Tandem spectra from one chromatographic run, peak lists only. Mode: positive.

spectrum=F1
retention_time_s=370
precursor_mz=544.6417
(412.214 49)
(400.336 171)
(399.327 212)
(398.314 999)
(381.280 47)
(380.297 168)
(366.356 70)

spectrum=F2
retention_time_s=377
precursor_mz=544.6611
(529.135 45)
(526.175 147)
(525.242 65)
(525.034 98)
(483.286 68)
(472.205 41)
(450.190 52)
(428.293 43)
(427.329 211)
(426.338 75)
(399.350 259)
(398.330 999)
(382.117 113)
(381.322 77)
(380.251 175)
(366.113 74)
(364.094 44)
(301.080 44)

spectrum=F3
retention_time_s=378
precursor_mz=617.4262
(577.094 41)
(576.018 309)
(575.033 999)
(549.077 70)
(548.029 122)
(547.086 327)

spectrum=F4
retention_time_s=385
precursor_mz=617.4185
(576.003 300)
(575.038 999)
(549.084 42)
(548.094 158)
(547.058 358)

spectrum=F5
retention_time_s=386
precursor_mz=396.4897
(393.726 156)
(389.178 169)
(388.178 129)
(383.242 112)
(381.250 229)
(380.218 358)
(379.160 289)
(378.240 333)
(378.050 175)
(377.092 258)
(374.911 130)
(373.911 158)
(368.154 274)
(366.147 141)
(364.186 182)
(354.236 126)
(337.225 198)
(332.022 142)
(325.232 999)
(315.867 112)
(311.379 110)
(297.322 158)
(271.141 137)
(253.070 229)
(242.272 164)
(225.128 226)
(183.068 216)
(170.987 164)
(163.143 136)
(162.142 356)
(159.059 279)
(157.138 231)
(150.180 136)
(148.119 212)
(147.120 117)
(142.007 133)

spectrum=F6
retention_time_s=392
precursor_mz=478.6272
(399.320 177)
(398.301 469)
(382.306 50)
(381.341 308)
(380.289 999)

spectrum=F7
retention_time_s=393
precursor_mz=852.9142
(708.405 145)
(707.393 517)
(706.434 999)
(399.338 59)
(398.339 247)

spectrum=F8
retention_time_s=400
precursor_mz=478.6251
(460.135 47)
(459.285 67)
(399.313 173)
(398.300 562)
(382.291 61)
(381.339 277)
(380.302 999)

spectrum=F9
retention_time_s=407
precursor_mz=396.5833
(382.276 150)
(381.264 193)
(380.302 169)
(378.241 162)
(366.298 73)
(352.161 85)
(327.302 134)
(325.213 183)
(253.180 89)
(213.134 168)
(211.041 91)
(192.154 177)
(185.145 138)
(171.100 283)
(167.098 130)
(166.116 999)
(165.127 110)
(164.137 612)
(162.112 200)
(159.096 67)
(157.071 361)
(154.982 70)
(153.111 58)
(152.156 492)
(151.165 83)
(150.142 317)
(148.103 78)
(147.077 70)
(145.086 200)
(143.096 210)
(142.085 202)
(141.020 144)
(133.024 56)
(131.154 82)
(129.045 98)
(128.116 136)

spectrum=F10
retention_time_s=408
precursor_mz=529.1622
(512.294 47)
(510.099 84)
(509.240 227)
(458.141 41)
(457.236 184)
(443.212 74)
(442.161 287)
(441.203 999)
(440.247 90)
(423.224 42)
(367.173 80)
(355.131 135)
(285.143 84)

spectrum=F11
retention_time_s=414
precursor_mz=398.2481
(396.407 101)
(396.115 103)
(383.303 999)
(382.264 180)
(380.251 194)
(369.366 194)
(368.149 156)
(366.216 217)
(343.084 150)
(339.398 125)
(327.368 892)
(312.147 181)
(298.178 81)
(271.107 249)
(253.287 136)
(249.085 137)
(225.241 55)
(224.240 171)
(214.021 59)
(213.081 390)
(209.209 286)
(197.194 227)
(185.239 52)
(171.085 77)
(169.052 66)
(156.973 178)
(155.029 235)
(150.074 213)
(147.042 290)
(145.123 240)
(143.026 105)
(135.147 147)
(129.029 211)
(128.021 64)
(116.959 83)
(109.084 73)

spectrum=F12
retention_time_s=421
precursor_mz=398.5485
(396.330 999)
(384.333 125)
(383.378 524)
(382.346 254)
(380.385 348)
(379.196 165)
(378.152 141)
(368.179 517)
(340.314 211)
(328.238 306)
(327.186 954)
(322.240 99)
(271.214 117)
(253.172 904)
(226.084 135)
(225.052 138)
(199.050 99)
(197.104 183)
(183.039 115)
(175.059 146)
(173.126 98)
(171.103 235)
(169.074 137)
(159.077 526)
(157.143 365)
(155.046 176)
(150.116 122)
(145.092 297)
(143.095 170)
(142.111 200)
(131.026 181)
(130.111 191)
(129.076 168)
(128.138 145)
(126.111 228)
(120.966 208)

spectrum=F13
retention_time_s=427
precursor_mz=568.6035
(526.306 249)
(525.307 819)
(282.149 170)
(281.107 999)

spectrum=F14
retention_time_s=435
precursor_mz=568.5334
(551.977 76)
(551.083 108)
(550.143 98)
(549.176 68)
(527.166 71)
(526.318 171)
(525.265 595)
(524.298 48)
(523.147 62)
(510.281 300)
(509.273 999)
(507.189 53)
(440.273 59)
(406.175 44)
(405.235 83)
(353.135 164)
(282.077 57)
(281.125 573)

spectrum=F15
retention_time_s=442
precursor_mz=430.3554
(274.095 170)
(273.106 999)
(180.034 368)

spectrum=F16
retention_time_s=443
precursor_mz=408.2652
(391.130 76)
(390.967 69)
(390.713 56)
(390.120 952)
(389.217 114)
(372.080 95)
(362.165 50)
(252.106 108)
(251.105 826)
(234.131 76)
(233.128 999)
(216.086 78)
(215.128 134)
(191.056 70)
(187.136 135)
(175.139 52)
(173.067 95)
(158.035 120)
(149.048 45)
(145.115 103)
(140.103 178)
(131.079 74)

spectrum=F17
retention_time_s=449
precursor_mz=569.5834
(511.287 56)
(510.246 311)
(509.297 999)
(353.195 123)

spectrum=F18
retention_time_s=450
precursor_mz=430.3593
(414.265 59)
(413.216 331)
(412.244 823)
(411.237 999)
(405.088 42)
(395.292 120)
(394.215 65)
(393.292 142)
(387.202 47)
(385.283 41)
(384.077 41)
(377.251 61)
(371.052 56)
(366.209 48)
(360.664 45)
(354.119 48)
(346.147 43)
(327.227 89)
(325.250 53)
(323.022 56)
(318.997 73)
(283.120 44)
(274.100 49)
(273.114 707)
(271.097 89)
(268.983 46)
(255.187 45)
(253.022 50)
(249.155 56)
(233.134 48)
(230.116 42)
(229.191 62)
(213.187 71)
(182.022 63)
(179.968 227)
(141.116 43)

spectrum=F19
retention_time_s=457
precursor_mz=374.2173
(357.156 50)
(356.165 129)
(346.176 79)
(328.137 74)
(245.161 52)
(220.131 130)
(219.133 999)
(177.081 244)
(173.953 50)
(121.099 47)

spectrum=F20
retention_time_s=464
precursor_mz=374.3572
(357.120 148)
(356.205 279)
(355.203 57)
(346.124 112)
(344.178 69)
(338.074 66)
(328.185 245)
(245.148 111)
(220.154 53)
(219.125 999)
(201.155 44)
(177.127 295)
(121.035 62)

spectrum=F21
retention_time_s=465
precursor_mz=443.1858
(426.243 473)
(425.245 999)
(424.240 290)
(423.259 824)
(409.269 73)
(408.249 122)
(407.248 209)
(406.316 69)
(405.219 231)
(397.293 54)
(395.168 66)
(387.179 75)
(381.217 51)
(379.094 82)
(378.179 57)
(373.147 93)
(367.268 60)
(355.187 71)
(335.188 65)
(327.110 91)
(325.236 51)
(319.080 50)
(317.201 81)
(311.100 54)
(309.228 75)
(301.145 88)
(299.003 73)
(285.144 76)
(283.175 70)
(269.124 257)
(267.116 89)
(262.134 81)
(261.154 335)
(251.134 77)
(241.099 55)
(227.168 53)

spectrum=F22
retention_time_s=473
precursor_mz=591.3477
(575.302 73)
(575.045 67)
(574.283 120)
(574.008 61)
(573.365 158)
(573.167 201)
(572.383 144)
(571.667 46)
(563.015 50)
(555.254 80)
(547.035 55)
(546.214 166)
(545.326 208)
(544.144 134)
(531.082 105)
(527.279 66)
(489.116 53)
(450.151 51)
(434.147 51)
(431.107 88)
(429.322 116)
(423.087 70)
(412.276 99)
(411.237 210)
(405.053 61)
(381.180 54)
(380.145 89)
(359.138 56)
(341.119 54)
(324.238 132)
(323.142 999)
(277.259 49)
(245.161 79)
(201.991 48)
(185.060 77)
(184.069 242)

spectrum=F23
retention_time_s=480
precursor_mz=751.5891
(733.256 43)
(732.977 59)
(732.389 122)
(714.054 51)
(600.804 43)
(489.022 112)
(385.241 45)
(379.679 52)
(378.899 55)
(378.303 57)
(377.217 104)
(376.990 95)
(376.774 60)
(376.086 122)
(374.994 46)
(365.678 68)
(359.253 63)
(358.125 556)
(340.134 999)
(312.113 44)
(304.029 72)
(292.167 44)
(236.084 53)

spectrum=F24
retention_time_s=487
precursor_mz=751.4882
(730.898 62)
(715.194 150)
(377.079 47)
(376.175 85)
(359.967 88)
(359.141 129)
(358.152 999)
(340.111 577)
(330.176 129)
(292.129 94)
(281.202 77)
(279.089 41)

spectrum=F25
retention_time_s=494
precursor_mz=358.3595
(341.173 130)
(340.179 999)
(339.091 56)
(330.160 170)
(322.154 40)
(316.024 42)
(314.198 93)
(312.116 43)
(292.108 111)
(290.059 93)
(289.076 42)
(285.067 82)
(269.150 69)
(187.163 63)
(171.002 76)
(170.036 153)

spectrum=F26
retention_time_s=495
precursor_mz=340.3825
(323.115 263)
(322.144 822)
(321.131 135)
(313.107 117)
(311.134 563)
(310.096 999)
(305.084 559)
(304.123 219)
(303.223 269)
(298.212 118)
(295.218 564)
(294.038 299)
(293.086 406)
(292.127 649)
(281.096 605)
(280.157 219)
(279.184 395)
(278.110 203)
(277.061 355)
(267.089 124)
(265.912 122)
(265.022 143)
(261.202 126)
(252.897 167)
(251.166 655)
(249.104 207)
(237.080 367)
(235.129 224)
(225.141 181)
(223.137 170)
(211.144 905)
(199.133 387)
(159.082 127)
(155.099 338)
(137.079 118)
(130.076 344)

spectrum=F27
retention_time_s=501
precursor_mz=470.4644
(454.275 273)
(453.236 97)
(452.193 396)
(434.200 89)
(396.128 96)
(382.145 63)
(381.097 58)
(380.129 98)
(315.112 187)
(314.080 999)
(292.236 138)
(274.258 71)
(250.069 42)
(248.025 42)
(227.196 47)

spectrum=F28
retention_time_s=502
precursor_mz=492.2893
(476.960 103)
(476.206 80)
(476.016 682)
(475.156 142)
(474.178 773)
(473.039 999)
(463.072 170)
(462.047 474)
(461.022 194)
(458.051 94)
(448.099 189)
(447.016 543)
(444.988 190)
(444.054 293)
(433.020 86)
(432.073 240)
(431.110 81)
(430.004 101)
(428.999 77)
(419.229 75)
(418.184 91)
(417.103 76)
(416.108 125)
(414.131 81)
(408.109 204)
(354.094 230)
(337.119 151)
(336.092 149)
(286.036 143)
(271.018 85)
(269.962 122)
(248.008 94)
(246.996 507)
(236.030 86)
(217.985 192)
(191.988 545)

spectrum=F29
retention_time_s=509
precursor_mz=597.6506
(581.376 76)
(581.052 193)
(580.207 117)
(579.922 53)
(579.155 252)
(578.166 160)
(570.991 56)
(569.164 42)
(567.085 69)
(563.035 46)
(562.000 47)
(556.998 284)
(556.051 51)
(555.089 90)
(552.125 41)
(551.061 50)
(536.984 55)
(536.322 50)
(534.185 43)
(529.101 113)
(523.114 45)
(511.289 65)
(510.247 335)
(509.283 999)
(508.194 96)
(483.115 56)
(463.070 61)
(409.212 63)
(380.257 41)
(353.287 63)
(342.898 44)
(338.123 59)
(337.179 251)

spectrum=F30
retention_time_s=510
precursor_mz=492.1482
(477.082 109)
(476.220 126)
(476.044 482)
(475.195 381)
(474.174 999)
(473.083 854)
(472.215 290)
(463.073 207)
(462.010 320)
(461.045 85)
(458.087 94)
(455.203 164)
(454.329 94)
(448.011 150)
(446.984 439)
(446.243 105)
(445.047 313)
(444.091 302)
(439.179 79)
(430.055 143)
(418.107 230)
(408.188 195)
(363.130 104)
(354.160 152)
(337.074 184)
(336.096 229)
(323.254 122)
(314.094 92)
(298.109 85)
(286.029 92)
(270.036 203)
(248.069 94)
(246.986 832)
(236.013 159)
(217.997 334)
(191.994 792)

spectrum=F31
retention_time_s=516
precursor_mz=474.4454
(457.275 291)
(456.304 999)
(455.271 47)
(295.282 87)
(294.254 247)
(277.278 50)
(276.241 247)
(259.253 97)

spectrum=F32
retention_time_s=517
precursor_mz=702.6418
(684.884 47)
(684.357 63)
(683.141 47)
(591.292 47)
(590.147 44)
(543.128 43)
(542.284 233)
(541.202 999)
(442.175 88)
(441.207 393)
(423.130 109)
(395.202 176)
(280.106 202)
(245.100 63)
(244.103 199)

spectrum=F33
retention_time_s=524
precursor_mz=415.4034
(398.193 128)
(397.077 105)
(387.161 79)
(386.149 266)
(295.066 294)
(279.108 56)
(277.032 125)
(259.056 58)
(151.031 43)
(133.094 147)
(127.046 136)
(120.066 78)
(119.070 999)

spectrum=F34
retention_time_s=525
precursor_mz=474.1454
(460.068 66)
(457.302 81)
(457.047 148)
(456.316 253)
(455.238 487)
(454.194 999)
(446.241 47)
(445.033 60)
(437.214 132)
(436.240 253)
(419.242 45)
(418.171 60)
(386.179 44)
(374.051 42)
(304.212 42)
(303.158 77)
(294.151 42)
(292.103 119)
(285.212 57)
(275.176 62)
(259.148 46)
(248.031 64)
(170.003 59)

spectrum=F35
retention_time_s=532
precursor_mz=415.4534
(398.207 162)
(397.123 290)
(396.190 297)
(387.096 102)
(386.153 410)
(384.055 52)
(379.334 67)
(369.140 93)
(368.680 57)
(368.245 74)
(366.990 58)
(361.168 54)
(345.240 53)
(344.178 67)
(327.106 61)
(324.268 115)
(296.153 90)
(295.044 314)
(289.053 85)
(283.217 67)
(282.053 52)
(277.065 56)
(271.106 87)
(260.033 110)
(252.741 107)
(248.022 87)
(228.272 72)
(225.053 67)
(217.025 67)
(213.138 53)
(186.934 65)
(145.049 78)
(133.103 207)
(127.043 113)
(119.098 999)
(117.104 135)

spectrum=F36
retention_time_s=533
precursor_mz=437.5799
(421.204 333)
(420.215 963)
(419.211 999)
(418.160 168)
(414.279 190)
(412.362 382)
(409.219 137)
(402.254 162)
(400.210 110)
(396.116 175)
(394.118 211)
(393.131 225)
(390.100 213)
(380.172 168)
(377.227 163)
(362.111 155)
(355.092 113)
(351.044 231)
(335.072 110)
(333.996 140)
(326.160 116)
(324.250 210)
(310.128 115)
(309.257 122)
(303.053 250)
(302.140 125)
(299.164 116)
(297.055 171)
(289.077 169)
(271.253 177)
(267.146 139)
(251.071 164)
(189.042 112)
(186.041 151)
(162.077 183)
(161.048 373)

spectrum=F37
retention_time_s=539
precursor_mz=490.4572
(474.262 63)
(473.251 336)
(472.284 999)
(376.162 41)
(350.149 61)
(334.132 133)
(322.128 133)
(294.168 44)
(292.055 275)
(267.038 69)
(266.074 402)
(254.051 65)
(230.039 170)
(202.058 41)

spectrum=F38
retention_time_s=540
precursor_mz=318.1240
(301.262 179)
(300.272 999)
(283.308 106)
(282.260 791)
(270.295 50)
(265.272 86)
(264.280 62)

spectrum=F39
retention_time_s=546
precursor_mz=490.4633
(474.159 148)
(473.262 321)
(472.257 999)
(471.261 333)
(456.272 73)
(455.234 99)
(454.210 139)
(401.166 47)
(393.284 47)
(392.256 41)
(378.165 53)
(361.153 55)
(360.151 62)
(350.053 75)
(334.096 131)
(331.986 43)
(322.069 56)
(292.116 161)
(266.058 277)
(254.099 47)
(246.974 43)
(230.011 113)
(178.022 57)

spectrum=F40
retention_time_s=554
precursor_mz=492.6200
(475.298 283)
(474.302 999)
(457.304 148)
(456.304 420)
(438.283 46)
(276.090 44)

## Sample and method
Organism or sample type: Fungi
Acquired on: amaZon X
Preparation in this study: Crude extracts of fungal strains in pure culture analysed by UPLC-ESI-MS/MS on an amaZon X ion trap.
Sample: material: crude extract of pure fungal culture; method: UPLC-ESI-MS/MS, amaZon X; setting: root endosphere isolate
Project: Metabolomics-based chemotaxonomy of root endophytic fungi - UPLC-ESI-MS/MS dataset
